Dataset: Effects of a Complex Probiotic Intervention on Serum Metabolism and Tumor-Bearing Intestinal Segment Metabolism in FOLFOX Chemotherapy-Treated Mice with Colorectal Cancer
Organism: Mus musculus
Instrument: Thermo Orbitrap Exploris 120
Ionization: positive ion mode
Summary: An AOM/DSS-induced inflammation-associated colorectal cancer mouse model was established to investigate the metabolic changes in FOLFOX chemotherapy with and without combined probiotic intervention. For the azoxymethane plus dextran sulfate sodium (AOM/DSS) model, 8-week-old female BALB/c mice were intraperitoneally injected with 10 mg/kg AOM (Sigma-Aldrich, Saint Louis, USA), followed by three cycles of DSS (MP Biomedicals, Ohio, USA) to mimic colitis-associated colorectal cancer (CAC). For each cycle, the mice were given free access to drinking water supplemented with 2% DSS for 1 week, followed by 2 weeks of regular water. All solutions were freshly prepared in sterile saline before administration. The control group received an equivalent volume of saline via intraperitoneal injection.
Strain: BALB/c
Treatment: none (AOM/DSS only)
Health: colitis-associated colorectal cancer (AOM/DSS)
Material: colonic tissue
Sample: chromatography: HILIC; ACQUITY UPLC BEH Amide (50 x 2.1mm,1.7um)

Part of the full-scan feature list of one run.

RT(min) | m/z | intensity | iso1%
3.49 | 98.071 | 1.1e5 | -
3.49 | 85.076 | 9.8e4 | -
3.49 | 453.927 | 9.0e4 | -
3.50 | 142.134 | 9.3e5 | 9
3.50 | 166.053 | 4.6e5 | -
3.50 | 189.970 | 3.0e5 | -
3.50 | 106.086 | 2.4e5 | -
3.50 | 147.168 | 2.4e5 | -
3.50 | 125.107 | 2.1e5 | -
3.50 | 199.119 | 1.9e5 | -
3.50 | 114.077 | 1.8e5 | -
3.50 | 257.098 | 1.8e5 | -
3.50 | 270.156 | 1.7e5 | -
3.50 | 72.044 | 1.4e5 | -
3.50 | 129.139 | 1.3e5 | -
3.50 | 226.904 | 1.1e5 | -
3.50 | 384.150 | 1.0e5 | -
3.51 | 212.974 | 2.4e5 | -
3.51 | 190.992 | 2.2e5 | -
3.51 | 150.112 | 1.9e5 | -
3.51 | 335.869 | 1.7e5 | -
3.51 | 213.931 | 1.6e5 | -
3.53 | 230.113 | 7.7e5 | -
3.53 | 88.112 | 4.1e5 | -
3.53 | 246.108 | 3.1e5 | -
3.53 | 119.118 | 2.6e5 | -
3.53 | 275.135 | 2.4e5 | -
3.53 | 288.166 | 1.4e5 | -
3.53 | 206.048 | 1.2e5 | -
3.53 | 126.055 | 1.1e5 | -
3.53 | 266.172 | 9.8e4 | -
3.53 | 350.937 | 9.1e4 | -
3.54 | 256.094 | 1.8e6 | -
3.54 | 120.065 | 1.1e6 | -
3.54 | 174.087 | 9.4e5 | -
3.54 | 121.105 | 8.2e5 | 9
3.54 | 160.108 | 7.0e5 | -
3.54 | 120.011 | 5.8e5 | -
3.54 | 88.021 | 3.6e5 | -
3.54 | 278.076 | 2.7e5 | -
3.54 | 215.139 | 2.6e5 | -
3.54 | 74.060 | 2.4e5 | -
3.54 | 255.145 | 2.2e5 | -
3.54 | 76.039 | 1.4e5 | -
3.54 | 175.108 | 1.3e5 | -
3.54 | 224.128 | 1.3e5 | -
3.54 | 159.162 | 1.1e5 | -
3.55 | 159.168 | 8.1e5 | -
3.55 | 279.050 | 3.4e5 | -
3.55 | 295.025 | 2.6e5 | -
3.55 | 71.060 | 2.5e5 | -
3.55 | 231.108 | 2.5e5 | -
3.55 | 164.029 | 2.3e5 | -
3.55 | 318.986 | 2.1e5 | -
3.55 | 379.007 | 1.9e5 | -
3.55 | 400.989 | 1.0e5 | -
3.55 | 172.152 | 9.4e4 | -
3.56 | 145.108 | 2.3e5 | -
3.56 | 105.068 | 1.7e5 | -
3.56 | 80.049 | 1.6e5 | -
3.56 | 215.223 | 1.1e5 | -
3.57 | 93.082 | 1.3e6 | -
3.57 | 92.098 | 1.0e6 | -
3.57 | 273.043 | 2.4e5 | -
3.57 | 359.203 | 1.9e5 | -
3.57 | 172.097 | 1.3e5 | -
3.58 | 253.015 | 4.6e5 | -
3.58 | 276.155 | 2.8e5 | -
3.58 | 247.128 | 2.7e5 | -
3.58 | 203.114 | 2.4e5 | -
3.58 | 216.134 | 2.2e5 | -
3.58 | 145.097 | 2.0e5 | -
3.58 | 180.978 | 1.8e5 | -
3.58 | 159.113 | 1.4e5 | -
3.58 | 168.113 | 1.4e5 | -
3.58 | 137.045 | 1.3e5 | -
3.58 | 381.982 | 1.1e5 | -
3.58 | 332.095 | 1.1e5 | -
3.58 | 209.128 | 9.3e4 | -
3.58 | 269.897 | 9.1e4 | -
3.58 | 200.139 | 9.0e4 | -
3.59 | 178.107 | 1.4e6 | -
3.59 | 283.083 | 9.9e5 | -
3.59 | 243.011 | 8.7e5 | -
3.59 | 199.048 | 7.1e5 | -
3.59 | 95.060 | 6.8e5 | -
3.59 | 288.228 | 6.5e5 | -
3.59 | 231.170 | 5.8e5 | -
3.59 | 221.030 | 4.8e5 | -
3.59 | 255.097 | 4.5e5 | -
3.59 | 262.128 | 4.3e5 | -
3.59 | 299.057 | 2.7e5 | -
3.59 | 147.069 | 2.4e5 | -
3.59 | 182.081 | 2.3e5 | -
3.59 | 243.108 | 2.2e5 | -
3.59 | 220.105 | 2.2e5 | -
3.59 | 304.198 | 2.1e5 | -
3.59 | 174.112 | 1.9e5 | -
3.59 | 148.074 | 1.7e5 | -
3.59 | 123.055 | 1.6e5 | -
3.59 | 147.068 | 1.6e5 | -
3.59 | 149.080 | 1.5e5 | -
3.59 | 120.097 | 1.3e5 | -
3.59 | 226.180 | 1.3e5 | -
3.61 | 213.022 | 4.1e5 | -
3.61 | 276.018 | 1.9e5 | -
3.61 | 165.102 | 1.6e5 | -
3.61 | 260.196 | 1.1e5 | -
3.62 | 147.113 | 5.8e5 | -
3.62 | 207.014 | 2.5e5 | -
3.62 | 297.999 | 2.2e5 | -
3.62 | 301.151 | 2.0e5 | -
3.62 | 257.160 | 1.7e5 | -
3.62 | 160.901 | 1.5e5 | -
3.62 | 359.091 | 1.4e5 | -
3.62 | 317.193 | 1.4e5 | -
3.62 | 310.999 | 1.3e5 | -
3.62 | 268.989 | 1.3e5 | -
3.62 | 171.112 | 1.2e5 | -
3.62 | 212.064 | 1.1e5 | -
3.62 | 360.995 | 1.1e5 | -
3.62 | 219.083 | 1.0e5 | -
3.62 | 334.960 | 1.0e5 | -
3.62 | 337.981 | 9.2e4 | -
3.63 | 277.150 | 1.0e6 | 12
3.63 | 164.930 | 3.4e5 | -
3.63 | 202.166 | 2.6e5 | -
3.63 | 259.140 | 2.4e5 | -
3.63 | 234.046 | 1.5e5 | -
3.63 | 228.996 | 1.3e5 | -
3.63 | 239.149 | 1.3e5 | -
3.63 | 318.065 | 1.3e5 | -
3.63 | 251.049 | 1.1e5 | -
3.63 | 218.113 | 9.9e4 | -
3.64 | 176.128 | 1.1e6 | -
3.64 | 174.149 | 3.4e5 | -
3.64 | 257.124 | 1.6e5 | -
3.64 | 238.045 | 1.6e5 | -
3.64 | 276.195 | 1.5e5 | -
3.64 | 190.082 | 1.5e5 | -
3.64 | 190.107 | 1.4e5 | -
3.64 | 167.979 | 1.3e5 | -
3.64 | 330.188 | 1.1e5 | -
3.64 | 216.063 | 1.1e5 | -
3.65 | 89.107 | 1.4e6 | -
3.65 | 107.967 | 9.2e5 | -
3.65 | 84.044 | 8.8e5 | -
3.65 | 116.070 | 8.6e5 | -
3.65 | 156.077 | 7.8e5 | -
3.65 | 170.092 | 7.6e5 | -
3.65 | 157.083 | 7.5e5 | -
3.65 | 177.024 | 7.0e5 | -
3.65 | 171.088 | 6.7e5 | -
3.65 | 228.001 | 6.3e5 | -
3.65 | 184.979 | 5.6e5 | -
3.65 | 122.081 | 4.9e5 | -
3.65 | 213.098 | 4.6e5 | -
3.65 | 128.070 | 4.3e5 | -
3.65 | 91.050 | 3.8e5 | -
3.65 | 150.014 | 3.2e5 | -
3.65 | 140.118 | 2.9e5 | -
3.65 | 227.114 | 2.8e5 | -
3.65 | 124.024 | 2.5e5 | -
3.65 | 284.135 | 1.9e5 | -
3.65 | 168.076 | 1.7e5 | -
3.65 | 170.128 | 1.7e5 | -
3.65 | 102.055 | 1.6e5 | -
3.65 | 270.119 | 1.3e5 | -
3.65 | 197.140 | 1.3e5 | -
3.65 | 163.050 | 1.3e5 | -
3.65 | 117.077 | 1.1e5 | -
3.65 | 112.062 | 9.7e4 | -
3.66 | 133.061 | 1.1e6 | -
3.66 | 184.037 | 6.9e5 | -
3.66 | 106.050 | 6.6e5 | -
3.66 | 166.026 | 4.2e5 | -
3.66 | 206.019 | 2.3e5 | -
3.66 | 218.150 | 2.2e5 | -
3.66 | 158.092 | 2.2e5 | -
3.66 | 189.134 | 1.9e5 | -
3.66 | 189.159 | 1.9e5 | -
3.66 | 166.086 | 1.7e5 | -
3.66 | 165.066 | 1.6e5 | -
3.66 | 191.139 | 1.0e5 | -
3.67 | 365.069 | 1.8e6 | -
3.67 | 448.143 | 8.0e5 | -
3.67 | 100.075 | 7.2e5 | -
3.69 | 619.193 | 1.4e6 | -
3.69 | 161.130 | 1.3e6 | -
3.69 | 269.093 | 1.2e6 | -
3.69 | 559.177 | 7.6e5 | -
3.69 | 385.124 | 7.4e5 | -
3.69 | 426.112 | 6.4e5 | -
3.69 | 407.116 | 5.3e5 | -
3.69 | 167.048 | 3.0e5 | -
3.70 | 408.642 | 1.6e6 | -
3.70 | 627.172 | 1.5e6 | -
3.70 | 71.073 | 1.3e6 | -
3.70 | 124.998 | 1.3e6 | -
3.70 | 403.133 | 1.1e6 | -
